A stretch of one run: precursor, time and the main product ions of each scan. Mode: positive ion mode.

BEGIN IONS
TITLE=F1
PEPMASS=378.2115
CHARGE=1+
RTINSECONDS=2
94.993 124
97.060 406
99.089 682
101.126 248
111.137 186
113.124 219
115.132 462
123.092 223
141.097 226
142.118 131
157.091 508
159.060 195
230.946 121
248.073 314
318.180 128
343.247 282
360.231 483
361.228 999
END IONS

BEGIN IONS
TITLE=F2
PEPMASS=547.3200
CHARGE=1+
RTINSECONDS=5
329.143 121
341.178 125
357.223 154
373.373 109
417.275 746
427.215 248
449.070 269
459.355 135
471.302 125
473.344 120
487.216 306
489.228 212
503.452 266
511.264 190
512.217 276
528.693 785
529.546 999
530.398 544
END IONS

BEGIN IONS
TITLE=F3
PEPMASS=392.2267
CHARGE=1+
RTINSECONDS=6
97.109 182
99.076 266
111.048 131
113.052 211
115.111 138
122.993 109
141.151 112
157.120 318
171.119 112
262.135 115
329.266 122
332.215 105
341.137 106
347.256 100
357.250 391
373.406 162
374.240 417
375.158 999
END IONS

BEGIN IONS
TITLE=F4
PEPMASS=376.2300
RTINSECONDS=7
97.046 107
99.058 343
111.083 71
113.106 87
115.139 61
123.137 84
141.036 67
157.049 493
169.183 90
215.090 42
246.229 42
299.122 62
313.242 51
331.237 70
341.158 362
357.239 52
358.393 180
359.157 999
END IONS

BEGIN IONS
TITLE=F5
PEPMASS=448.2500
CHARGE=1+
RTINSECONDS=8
97.035 104
99.087 104
109.020 84
113.065 138
115.072 172
123.137 160
141.059 143
157.051 122
169.177 238
204.172 103
318.190 384
371.228 118
385.130 84
403.347 95
413.140 318
429.520 84
430.365 280
431.243 999
END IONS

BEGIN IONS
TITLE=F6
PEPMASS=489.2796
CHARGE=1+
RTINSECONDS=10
255.152 105
283.177 123
319.228 100
359.258 184
369.317 164
375.161 104
391.256 95
401.231 216
411.726 98
412.362 110
429.256 136
431.293 134
443.179 145
454.329 288
470.421 147
471.275 878
472.308 999
480.821 898
END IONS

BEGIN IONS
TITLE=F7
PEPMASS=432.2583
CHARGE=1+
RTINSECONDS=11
99.098 74
113.151 52
123.165 53
169.133 79
211.213 57
289.219 52
293.270 54
303.256 69
321.033 62
345.344 86
373.253 99
375.270 101
387.373 101
397.247 94
398.237 156
414.500 84
415.305 679
416.237 999
END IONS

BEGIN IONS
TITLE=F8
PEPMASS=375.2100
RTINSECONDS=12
247.258 79
255.231 74
261.224 58
271.210 84
275.236 64
277.084 148
287.140 60
298.257 96
315.149 110
317.288 90
329.362 173
330.253 122
331.153 138
333.190 104
339.204 131
340.212 151
357.247 999
358.194 749
END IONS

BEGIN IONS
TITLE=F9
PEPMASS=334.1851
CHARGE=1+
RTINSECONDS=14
97.094 298
101.130 260
109.103 100
111.087 118
115.078 310
123.141 140
141.134 114
149.023 173
155.146 82
157.053 185
167.135 147
169.071 365
171.133 331
271.125 157
289.237 120
299.121 148
316.282 458
317.191 999
END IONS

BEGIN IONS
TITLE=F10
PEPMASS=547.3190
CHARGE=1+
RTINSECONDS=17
123.109 148
283.233 124
374.173 126
375.238 118
417.215 507
427.200 164
449.198 272
459.270 205
473.218 120
487.277 182
489.441 214
501.393 154
503.290 164
511.568 225
512.307 318
528.622 525
529.404 999
530.243 551
END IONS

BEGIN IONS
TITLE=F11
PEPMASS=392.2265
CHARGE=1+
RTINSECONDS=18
97.084 182
99.041 213
111.054 153
113.099 270
115.096 144
123.117 146
125.040 114
127.108 112
141.106 93
157.019 275
329.276 160
332.229 108
341.136 146
357.215 382
373.360 176
374.314 639
375.170 999
392.229 256
END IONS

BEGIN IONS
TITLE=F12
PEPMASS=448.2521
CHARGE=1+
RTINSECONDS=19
99.058 185
109.041 163
111.124 111
113.073 179
115.024 232
123.139 200
141.111 137
157.089 182
169.069 348
204.112 125
318.203 504
371.146 152
385.196 139
397.261 105
413.240 377
429.342 123
430.444 490
431.297 999
END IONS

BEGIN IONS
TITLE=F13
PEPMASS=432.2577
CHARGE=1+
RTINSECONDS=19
99.092 50
111.100 32
123.155 47
125.103 28
127.062 22
153.148 25
157.083 50
167.153 22
171.061 37
302.228 55
355.269 62
369.149 51
381.327 49
387.261 40
397.277 139
414.504 103
415.272 999
END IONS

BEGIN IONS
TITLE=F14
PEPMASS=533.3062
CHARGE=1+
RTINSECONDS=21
123.115 131
329.254 124
343.186 126
403.318 473
413.202 126
435.249 251
445.273 265
457.382 159
473.301 441
475.383 258
489.294 140
497.325 158
498.329 170
514.677 131
515.360 999
516.322 646
521.844 234
524.871 751
END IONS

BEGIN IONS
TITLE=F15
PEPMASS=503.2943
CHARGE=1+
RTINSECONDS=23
252.948 102
255.115 135
264.190 199
281.168 174
297.179 121
313.136 188
371.256 124
373.097 230
405.017 202
415.183 261
429.339 128
443.243 278
457.362 163
458.335 115
467.431 179
468.283 208
485.233 946
486.274 999
END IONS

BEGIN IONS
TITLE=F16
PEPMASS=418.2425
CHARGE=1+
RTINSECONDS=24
123.115 69
127.080 75
275.072 90
299.153 104
321.105 64
331.381 65
356.277 57
359.185 145
361.179 105
363.264 83
373.213 136
374.240 67
375.303 76
383.177 118
384.256 150
391.314 60
401.247 999
402.247 498
END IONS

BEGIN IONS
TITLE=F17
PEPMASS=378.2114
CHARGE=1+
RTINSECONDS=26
95.124 219
99.028 723
109.141 129
113.007 320
115.073 550
123.140 200
137.124 133
141.111 262
157.099 612
171.164 122
248.057 291
311.205 107
317.237 139
318.285 122
342.291 108
343.219 207
360.257 680
361.180 999
END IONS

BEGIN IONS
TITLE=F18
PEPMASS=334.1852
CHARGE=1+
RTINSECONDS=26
99.120 223
101.088 341
109.057 216
111.079 75
115.094 221
131.117 152
149.138 144
157.115 131
167.039 112
169.221 243
171.070 246
204.131 76
215.202 92
271.214 110
276.316 72
299.101 241
316.280 460
317.266 999
END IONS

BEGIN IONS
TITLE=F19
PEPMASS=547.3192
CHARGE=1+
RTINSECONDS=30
315.134 100
415.260 90
417.287 408
427.338 111
431.340 106
449.209 183
459.288 223
470.343 95
473.346 179
487.278 268
489.439 235
503.331 122
511.461 180
512.353 335
528.526 341
529.424 999
530.414 571
538.922 133
END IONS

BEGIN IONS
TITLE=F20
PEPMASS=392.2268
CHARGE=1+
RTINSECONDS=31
97.045 162
99.067 325
101.118 81
113.077 274
115.148 128
123.100 139
125.113 67
127.088 82
149.001 106
157.120 213
280.272 69
315.204 67
329.243 149
341.257 101
357.263 326
373.423 141
374.297 634
375.217 999
END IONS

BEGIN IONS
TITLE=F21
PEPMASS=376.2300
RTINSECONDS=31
97.070 127
99.027 335
109.139 56
111.037 61
113.120 107
115.110 74
125.079 51
141.033 71
157.060 531
169.123 101
246.214 64
299.100 61
313.246 55
331.205 55
340.168 48
341.158 394
358.240 167
359.158 999
END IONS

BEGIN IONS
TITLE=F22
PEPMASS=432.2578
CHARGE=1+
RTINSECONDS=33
113.135 55
136.983 65
303.243 80
313.161 80
321.070 97
322.917 75
335.149 98
345.279 59
373.269 170
375.282 97
382.282 64
387.322 108
389.255 107
397.336 106
398.288 133
414.296 63
415.270 513
416.247 999
END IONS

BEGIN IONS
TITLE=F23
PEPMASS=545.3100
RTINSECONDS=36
181.118 118
195.184 117
255.160 133
311.274 186
355.116 165
357.324 165
415.302 321
417.142 118
425.284 170
447.172 250
457.351 230
471.296 118
485.302 368
487.388 203
509.394 227
510.403 332
527.249 999
528.329 733
END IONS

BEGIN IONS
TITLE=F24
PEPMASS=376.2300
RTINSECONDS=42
99.075 389
109.078 46
111.061 71
113.068 91
115.092 71
123.095 83
125.057 47
141.091 67
157.081 550
169.091 146
299.085 92
301.218 60
313.255 71
316.251 87
331.262 77
341.154 452
358.403 233
359.224 999
END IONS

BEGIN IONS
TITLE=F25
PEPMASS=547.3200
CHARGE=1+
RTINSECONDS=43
123.134 108
153.111 103
347.322 119
359.100 104
417.373 438
449.235 202
459.408 209
471.316 109
487.348 300
489.365 230
501.432 111
503.312 143
511.460 219
512.356 258
528.792 631
529.510 999
530.355 667
538.290 121
END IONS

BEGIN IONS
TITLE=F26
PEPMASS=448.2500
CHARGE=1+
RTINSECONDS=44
97.082 209
99.111 198
109.150 108
113.004 159
115.119 156
123.079 155
157.082 211
169.063 289
204.105 110
318.201 328
371.221 115
385.194 142
388.300 99
403.299 114
413.091 440
429.423 125
430.374 354
431.254 999
END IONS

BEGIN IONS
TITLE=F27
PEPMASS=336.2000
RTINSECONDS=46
101.007 160
109.148 68
113.118 95
115.154 189
123.118 142
131.099 80
206.172 64
222.277 144
248.205 101
274.204 86
276.208 145
278.167 150
285.236 65
300.256 218
301.225 172
308.328 82
318.310 999
319.140 441
END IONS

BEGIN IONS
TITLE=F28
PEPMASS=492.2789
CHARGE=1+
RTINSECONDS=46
109.144 85
111.108 95
113.095 136
115.130 123
123.113 229
125.048 112
139.151 94
181.202 85
362.302 413
404.354 84
415.359 119
429.420 202
432.395 306
434.409 120
456.507 147
457.288 274
474.425 805
475.332 999
END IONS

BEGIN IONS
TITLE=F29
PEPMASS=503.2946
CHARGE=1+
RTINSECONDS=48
264.285 199
265.203 141
280.278 152
286.328 128
373.145 152
403.315 120
405.042 263
415.287 201
429.330 112
443.211 246
445.169 161
457.263 116
459.384 134
467.336 120
468.266 295
485.356 910
486.278 999
494.577 108
END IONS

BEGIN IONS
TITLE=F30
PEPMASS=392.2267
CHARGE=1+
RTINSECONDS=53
97.112 216
99.109 299
101.096 125
111.109 158
113.045 322
115.116 154
123.095 198
157.025 274
171.095 118
262.235 131
280.206 123
329.248 180
332.266 167
341.194 107
357.116 394
373.405 239
374.312 553
375.171 999
END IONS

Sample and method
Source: Homo sapiens
Instrument: LTQ Velos ETD
Sample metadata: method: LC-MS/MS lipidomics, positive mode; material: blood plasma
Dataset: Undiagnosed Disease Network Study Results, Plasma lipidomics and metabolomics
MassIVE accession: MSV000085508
